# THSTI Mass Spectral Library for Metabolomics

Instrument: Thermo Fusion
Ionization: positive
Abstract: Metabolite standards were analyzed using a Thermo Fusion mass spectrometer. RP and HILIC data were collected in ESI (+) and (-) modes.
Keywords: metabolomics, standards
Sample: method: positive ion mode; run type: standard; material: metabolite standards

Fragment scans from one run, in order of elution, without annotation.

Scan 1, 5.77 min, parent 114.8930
m/z: 72.0807 79.0541 93.0096 96.0807
I: 1000 484 184 469

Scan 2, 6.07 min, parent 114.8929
m/z: 69.0698 72.0808 79.0542 96.0806
I: 291 1000 306 253

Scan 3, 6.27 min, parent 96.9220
m/z: 78.0336 83.0262
I: 1000 344

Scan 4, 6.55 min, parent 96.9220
m/z: 78.0337
I: 1000

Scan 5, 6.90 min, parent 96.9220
m/z: 55.0245 78.0337
I: 544 1000

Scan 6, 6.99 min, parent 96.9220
m/z: 50.9629 52.9426 57.9899 78.0337
I: 331 296 275 1000

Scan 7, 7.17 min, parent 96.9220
m/z: 78.0338
I: 1000

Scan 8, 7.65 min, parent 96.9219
m/z: 77.0672 78.0336
I: 267 1000

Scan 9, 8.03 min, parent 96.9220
m/z: 78.0337
I: 1000

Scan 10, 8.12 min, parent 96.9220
m/z: 55.0249 78.0337
I: 370 1000

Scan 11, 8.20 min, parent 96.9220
m/z: 56.9502 78.0337 93.0399
I: 308 1000 310

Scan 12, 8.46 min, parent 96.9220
m/z: 78.0336
I: 1000

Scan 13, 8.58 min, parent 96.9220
m/z: 78.0337
I: 1000

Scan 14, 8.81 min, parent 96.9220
m/z: 50.9469 50.9958 78.0336 84.8688
I: 286 271 1000 250

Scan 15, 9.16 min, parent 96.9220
m/z: 78.0338
I: 1000

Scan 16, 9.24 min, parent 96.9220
m/z: 69.9937 78.0337
I: 316 1000

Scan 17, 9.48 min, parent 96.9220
m/z: 78.0336
I: 1000

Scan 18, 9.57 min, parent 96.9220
m/z: 78.0336 79.9197
I: 1000 348

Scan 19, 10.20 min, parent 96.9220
m/z: 74.0021 78.0337
I: 436 1000

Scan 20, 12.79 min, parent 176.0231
m/z: 50.2890 62.5242 63.4858 72.2481 75.2315 98.9751 118.0861 168.6953 173.4733 173.4813
I: 59 57 60 56 62 75 1000 60 108 110

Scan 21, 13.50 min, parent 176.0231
m/z: 98.9751 116.9858 118.0861 150.1390
I: 112 63 1000 59

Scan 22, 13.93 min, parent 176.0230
m/z: 98.9751 116.9856 118.0862 164.1268
I: 217 127 1000 64
